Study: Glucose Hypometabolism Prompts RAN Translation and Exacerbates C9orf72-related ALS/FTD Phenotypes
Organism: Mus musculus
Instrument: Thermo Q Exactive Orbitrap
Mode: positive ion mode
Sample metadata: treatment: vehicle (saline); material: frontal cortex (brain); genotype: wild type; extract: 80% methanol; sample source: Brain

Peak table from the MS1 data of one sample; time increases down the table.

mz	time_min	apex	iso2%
284.133	9.15	1.3e5	-
187.107	9.15	2.7e4	-
121.064	9.15	2.4e4	-
210.169	9.15	2.1e4	-
596.215	9.17	5.5e4	-
102.066	9.17	3.9e4	-
168.065	9.17	3.8e4	-
176.082	9.17	3.0e4	-
235.128	9.17	2.8e4	-
204.098	9.17	2.8e4	-
176.085	9.17	2.8e4	-
205.081	9.17	2.5e4	-
187.180	9.17	2.4e4	-
194.102	9.19	2.6e5	-
158.117	9.19	7.2e4	-
106.082	9.19	5.6e4	-
407.109	9.19	4.6e4	-
248.123	9.19	3.6e4	-
188.091	9.19	3.1e4	-
106.080	9.19	2.3e4	-
202.107	9.19	2.2e4	-
124.087	9.21	3.7e5	-
204.109	9.21	2.7e5	-
127.106	9.21	1.9e5	-
90.091	9.21	1.6e5	-
140.070	9.21	1.4e5	-
158.081	9.21	5.4e4	-
302.159	9.21	2.7e4	-
230.230	9.21	2.5e4	-
189.123	9.21	2.4e4	-
191.102	9.21	2.2e4	-
223.092	9.24	2.3e5	-
147.076	9.24	1.4e5	-
175.071	9.24	7.3e4	-
232.128	9.24	5.0e4	-
153.066	9.24	3.4e4	-
405.198	9.24	3.0e4	-
139.123	9.24	2.5e4	-
197.053	9.26	1.3e5	-
261.047	9.26	6.2e4	-
248.143	9.26	5.0e4	-
152.070	9.26	4.9e4	-
172.096	9.26	2.9e4	-
158.044	9.26	2.8e4	-
147.112	9.26	2.2e4	-
109.076	9.28	1.4e5	-
233.914	9.28	6.3e4	-
163.126	9.28	2.7e4	-
127.050	9.30	3.0e5	-
154.086	9.30	1.6e5	-
257.096	9.30	1.5e5	-
173.078	9.30	7.3e4	-
209.034	9.30	4.3e4	-
457.110	9.30	2.8e4	-
207.097	9.30	2.5e4	-
163.126	9.30	2.4e4	-
170.081	9.30	2.3e4	-
211.032	9.30	2.1e4	-
151.096	9.32	2.0e5	-
106.090	9.32	1.0e5	-
106.089	9.32	8.0e4	-
113.071	9.32	7.0e4	-
322.909	9.32	6.6e4	-
107.083	9.32	5.5e4	-
70.065	9.32	4.7e4	-
142.086	9.32	3.7e4	-
400.886	9.32	3.1e4	-
365.173	9.32	2.7e4	-
165.136	9.32	2.6e4	-
168.076	9.34	5.4e4	-
108.068	9.34	4.4e4	-
172.133	9.34	3.2e4	-
107.092	9.34	2.5e4	-
74.096	9.36	3.6e5	-
184.063	9.36	2.9e5	-
276.143	9.36	2.2e5	-
156.076	9.36	1.3e5	-
206.102	9.36	7.8e4	-
188.035	9.36	7.0e4	-
190.107	9.36	6.9e4	-
235.912	9.36	5.9e4	-
212.149	9.36	3.9e4	-
88.112	9.36	3.7e4	-
157.133	9.36	3.5e4	-
393.296	9.36	3.3e4	-
241.079	9.36	3.2e4	-
156.065	9.36	3.0e4	-
231.097	9.36	2.5e4	-
173.128	9.36	2.3e4	-
216.079	9.36	2.2e4	-
224.185	9.36	2.2e4	-
76.076	9.36	2.1e4	-
189.134	9.36	2.1e4	-
174.087	9.38	3.7e5	-
263.073	9.38	2.5e5	-
230.113	9.38	1.8e5	-
290.159	9.38	1.5e5	-
174.033	9.38	1.4e5	-
243.108	9.38	1.2e5	-
198.974	9.38	1.1e5	-
275.084	9.38	7.9e4	-
260.171	9.38	7.3e4	-
155.081	9.38	6.8e4	-
202.070	9.38	6.5e4	-
162.076	9.38	6.4e4	-
165.113	9.38	5.4e4	-
321.165	9.38	5.0e4	-
177.086	9.38	5.0e4	-
261.144	9.38	4.5e4	-
229.117	9.38	4.4e4	-
150.055	9.38	4.3e4	-
230.139	9.38	3.6e4	-
239.138	9.38	3.5e4	-
194.084	9.38	3.5e4	-
125.107	9.38	3.3e4	-
201.086	9.38	3.1e4	-
310.113	9.38	3.0e4	-
228.195	9.38	2.9e4	-
149.026	9.38	2.8e4	-
125.090	9.38	2.7e4	-
89.071	9.38	2.5e4	-
257.149	9.38	2.5e4	-
159.076	9.38	2.5e4	-
199.107	9.38	2.2e4	-
112.087	9.41	3.9e5	-
198.088	9.41	3.3e5	-
148.096	9.41	2.9e5	-
233.149	9.41	2.2e5	-
163.053	9.41	2.1e5	-
231.144	9.41	1.3e5	-
214.090	9.41	1.1e5	-
168.123	9.41	1.1e5	-
172.036	9.41	5.9e4	-
138.055	9.41	5.8e4	-
145.097	9.41	5.8e4	-
317.173	9.41	4.2e4	-
308.090	9.41	3.7e4	-
270.147	9.41	3.4e4	-
220.024	9.41	3.4e4	-
251.185	9.41	3.3e4	-
329.128	9.41	2.5e4	-
327.007	9.41	2.2e4	-
203.138	9.43	2.2e5	-
155.010	9.43	1.8e5	-
262.128	9.43	1.3e5	-
276.191	9.43	1.0e5	-
196.037	9.43	5.3e4	-
193.143	9.43	4.5e4	-
207.158	9.43	3.9e4	-
317.106	9.43	3.4e4	-
198.043	9.45	2.0e5	-
384.064	9.45	1.6e5	-
786.162	9.45	1.1e5	-
198.112	9.45	1.1e5	-
186.123	9.45	1.0e5	-
469.196	9.45	9.0e4	-
440.060	9.45	7.3e4	-
127.086	9.45	7.0e4	-
141.065	9.45	6.8e4	-
362.093	9.45	6.5e4	-
124.039	9.45	5.1e4	-
362.082	9.47	4.0e5	-
210.053	9.47	1.4e5	-
356.077	9.47	1.1e5	-
288.143	9.47	7.6e4	-
383.068	9.47	3.9e4	-
132.115	9.49	1.5e5	-
235.024	9.49	1.2e5	-
361.086	9.49	1.0e5	-
221.018	9.49	1.0e5	-
284.105	9.51	2.4e5	-
794.295	9.51	2.2e5	-
316.162	9.51	1.4e5	-
777.347	9.53	1.5e5	-
259.107	9.55	3.5e5	-
184.073	9.55	3.3e5	-
673.298	9.55	2.5e5	-
241.129	9.55	2.2e5	-
493.152	9.55	1.2e5	-
283.109	9.55	5.7e4	-
132.035	9.57	3.7e5	-
249.155	9.57	2.5e5	-
72.055	9.57	2.0e5	-
782.384	9.57	1.5e5	-
804.367	9.57	1.3e5	-
87.079	9.65	3.2e5	-
72.055	9.67	2.8e5	-
271.070	9.69	1.4e5	-
87.055	9.69	7.8e4	-
678.334	9.71	3.9e5	-
918.489	9.71	1.3e5	-
798.910	9.71	5.7e4	-
255.144	9.73	3.5e5	-
132.047	9.73	2.8e5	-
140.106	9.73	1.5e5	-
548.268	9.73	1.1e5	-
89.059	9.73	6.1e4	-
132.108	9.75	3.3e5	-
88.075	9.75	1.3e5	-
138.022	9.77	2.0e5	-
